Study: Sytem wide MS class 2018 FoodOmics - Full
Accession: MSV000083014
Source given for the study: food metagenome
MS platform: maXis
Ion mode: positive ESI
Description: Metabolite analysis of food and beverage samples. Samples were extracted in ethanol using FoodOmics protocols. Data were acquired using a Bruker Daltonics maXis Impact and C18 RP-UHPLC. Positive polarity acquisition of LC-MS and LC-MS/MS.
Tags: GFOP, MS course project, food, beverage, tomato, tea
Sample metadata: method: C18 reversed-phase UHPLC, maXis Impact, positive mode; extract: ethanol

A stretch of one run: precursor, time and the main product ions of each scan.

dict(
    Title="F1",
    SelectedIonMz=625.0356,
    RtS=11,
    peaks={623.0315: 18, 622.0290: 100, 558.0167: 4, 540.0060: 12, 477.9888: 4}
)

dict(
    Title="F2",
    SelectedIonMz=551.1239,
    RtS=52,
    peaks={429.0724: 20, 411.0637: 15, 393.0492: 9, 255.0201: 8, 237.0091: 6, 196.0905: 4, 195.0874: 73, 164.0386: 13, 163.0389: 100, 145.0274: 5, 135.0438: 15}
)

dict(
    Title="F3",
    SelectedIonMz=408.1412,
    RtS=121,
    peaks={320.1063: 32, 287.0647: 9, 273.0508: 8, 269.0576: 10, 241.0770: 88, 235.0780: 13, 232.0718: 100, 223.0672: 8, 217.0696: 46, 210.0736: 10, 204.0630: 22, 196.0500: 8, 195.0885: 18, 194.0798: 10, 175.0501: 13, 166.0441: 20, 153.0418: 13, 144.0361: 11}
)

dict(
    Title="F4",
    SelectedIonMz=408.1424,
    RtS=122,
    peaks={320.1078: 33, 287.0666: 10, 273.0524: 7, 269.0568: 8, 251.0469: 6, 241.0766: 93, 235.0783: 8, 232.0718: 100, 223.0674: 11, 217.0700: 47, 210.0766: 9, 204.0619: 25, 195.0869: 20, 194.0802: 12, 175.0498: 11, 166.0435: 20, 153.0422: 11, 144.0358: 14}
)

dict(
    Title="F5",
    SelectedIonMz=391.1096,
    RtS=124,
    peaks={196.0894: 12, 195.0871: 100, 163.0385: 7, 138.0658: 16}
)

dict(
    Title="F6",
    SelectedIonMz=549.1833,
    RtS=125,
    peaks={196.0903: 10, 195.0875: 100, 164.0419: 3, 163.0386: 25, 138.0659: 5}
)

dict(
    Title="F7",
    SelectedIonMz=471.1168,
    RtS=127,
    peaks={430.0763: 6, 429.0717: 12, 411.0634: 10, 323.0413: 5, 315.0606: 48, 297.0504: 33, 273.0292: 21, 255.0139: 6, 237.0043: 6, 231.0183: 5, 195.0880: 16, 164.0424: 11, 163.0383: 100, 145.0272: 9, 143.0016: 6, 135.0434: 15, 117.0339: 5, 84.9590: 15}
)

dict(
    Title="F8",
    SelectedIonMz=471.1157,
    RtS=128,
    peaks={429.0725: 15, 411.0583: 22, 405.0692: 7, 393.0509: 6, 387.0602: 6, 315.0604: 47, 297.0489: 32, 279.0399: 11, 273.0294: 13, 255.0208: 11, 249.0240: 7, 195.0886: 15, 164.0433: 15, 163.0391: 100, 145.0284: 11, 135.0453: 12, 117.0346: 7, 84.9593: 23}
)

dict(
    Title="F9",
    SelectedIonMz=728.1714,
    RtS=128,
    peaks={378.0876: 12, 377.0849: 100, 374.0768: 4, 163.0393: 14}
)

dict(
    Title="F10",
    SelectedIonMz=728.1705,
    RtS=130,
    peaks={378.0884: 12, 377.0849: 100, 359.0729: 5, 163.0378: 18}
)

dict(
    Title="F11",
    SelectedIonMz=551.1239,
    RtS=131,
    peaks={196.0907: 10, 195.0874: 100, 164.0436: 6, 163.0387: 53, 145.0267: 4, 138.0645: 4}
)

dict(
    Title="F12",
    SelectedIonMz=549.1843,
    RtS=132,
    peaks={429.0738: 4, 196.0908: 10, 195.0877: 100, 164.0415: 5, 163.0391: 57, 145.0284: 4, 138.0677: 5, 135.0429: 4}
)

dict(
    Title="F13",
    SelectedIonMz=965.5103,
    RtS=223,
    peaks={304.1989: 9, 303.1959: 44, 286.1884: 23, 285.1850: 100, 257.1546: 4, 239.1791: 7, 229.1236: 4, 163.0603: 5, 145.0492: 5}
)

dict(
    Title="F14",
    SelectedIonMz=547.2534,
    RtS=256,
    peaks={547.2518: 100, 545.2286: 7, 255.0626: 4, 163.0392: 16}
)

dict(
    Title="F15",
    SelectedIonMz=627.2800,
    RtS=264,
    peaks={625.2992: 11, 625.2542: 10, 625.0374: 16, 624.3132: 7, 624.2739: 5, 624.0328: 100, 623.0280: 10, 560.0172: 9, 542.0067: 10, 479.9867: 5, 325.0924: 7, 195.0859: 8, 177.0555: 5, 163.0383: 47}
)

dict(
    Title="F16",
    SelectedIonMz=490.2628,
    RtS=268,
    peaks={490.2645: 100, 330.1776: 5, 329.1736: 30, 311.1641: 13, 308.1738: 3, 307.1719: 11, 293.1523: 5, 194.0906: 8, 163.0357: 4, 161.0619: 4, 149.0619: 3, 147.0441: 19, 127.0333: 3}
)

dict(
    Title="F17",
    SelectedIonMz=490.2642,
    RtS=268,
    peaks={490.2632: 100, 406.2396: 3, 330.1763: 9, 329.1753: 63, 312.1645: 4, 311.1648: 13, 307.1750: 11, 293.1546: 8, 253.1252: 3, 237.1263: 4, 195.0876: 3, 194.0903: 8, 187.0738: 5, 178.0823: 3, 161.0588: 7, 149.0598: 10, 147.0433: 48, 137.0582: 3}
)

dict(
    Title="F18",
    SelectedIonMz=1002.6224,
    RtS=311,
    peaks={1002.6243: 100, 873.5361: 9, 760.4589: 15, 689.4224: 5, 671.4059: 7, 590.3571: 10, 489.3100: 11, 379.1465: 6, 310.2084: 6}
)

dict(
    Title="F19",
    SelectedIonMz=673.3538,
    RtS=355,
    peaks={673.3555: 100, 372.1793: 4, 371.1691: 13}
)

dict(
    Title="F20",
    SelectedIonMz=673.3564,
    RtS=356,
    peaks={673.3566: 100, 372.1751: 2, 371.1688: 14}
)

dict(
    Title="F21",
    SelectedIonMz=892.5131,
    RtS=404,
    peaks={892.5170: 100, 746.4482: 3, 745.4493: 7}
)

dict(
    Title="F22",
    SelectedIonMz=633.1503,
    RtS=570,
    peaks={633.1510: 100, 329.2428: 3}
)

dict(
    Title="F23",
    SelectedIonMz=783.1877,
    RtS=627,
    peaks={783.1856: 61, 781.1869: 100, 317.8785: 3, 295.8969: 3}
)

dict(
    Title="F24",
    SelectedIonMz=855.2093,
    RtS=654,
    peaks={855.2076: 100, 853.5853: 5}
)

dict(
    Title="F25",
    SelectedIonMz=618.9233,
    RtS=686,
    peaks={558.0178: 42, 540.0049: 100, 477.9865: 35, 475.9868: 13, 455.9911: 12, 415.9742: 20, 413.9787: 25, 394.9726: 12, 393.9734: 19, 368.9555: 11, 351.9586: 11, 331.9531: 14, 317.8817: 10, 295.8929: 12, 289.9452: 11, 158.9622: 12, 152.9625: 11, 90.9768: 11}
)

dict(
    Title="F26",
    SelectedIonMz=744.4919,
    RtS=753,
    peaks={744.4940: 100, 741.4919: 7, 729.4879: 6, 729.1497: 6, 541.9453: 5}
)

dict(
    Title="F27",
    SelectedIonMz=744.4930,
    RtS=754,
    peaks={744.4962: 100, 728.8185: 6, 436.9335: 5, 368.9496: 6, 317.8762: 10, 263.9609: 6, 220.9598: 5}
)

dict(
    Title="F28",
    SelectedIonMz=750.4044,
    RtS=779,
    peaks={712.3862: 16, 711.3773: 65, 710.3815: 41, 709.3817: 100, 541.9299: 6, 436.9395: 14, 317.8812: 8, 295.8953: 14, 263.9621: 5, 226.9580: 5, 158.9655: 5}
)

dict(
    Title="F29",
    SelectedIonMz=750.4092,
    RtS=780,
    peaks={712.3815: 13, 711.3817: 50, 710.3850: 44, 709.3807: 100, 544.9153: 8, 541.9310: 5, 317.8778: 4, 263.9569: 5, 226.9498: 5}
)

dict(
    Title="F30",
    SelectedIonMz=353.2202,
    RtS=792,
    peaks={254.1383: 5, 231.1412: 12, 230.1397: 100, 148.0859: 52, 124.0854: 18}
)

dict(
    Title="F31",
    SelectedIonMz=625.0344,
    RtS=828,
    peaks={623.0318: 18, 622.0291: 100, 558.0167: 4, 540.0063: 12, 477.9899: 5}
)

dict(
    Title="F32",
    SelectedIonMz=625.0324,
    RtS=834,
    peaks={623.0320: 17, 622.0292: 100, 558.0162: 4, 540.0063: 11, 477.9901: 5}
)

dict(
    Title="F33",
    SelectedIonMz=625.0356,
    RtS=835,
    peaks={623.0313: 17, 622.0287: 100, 558.0151: 4, 540.0056: 11, 477.9894: 5}
)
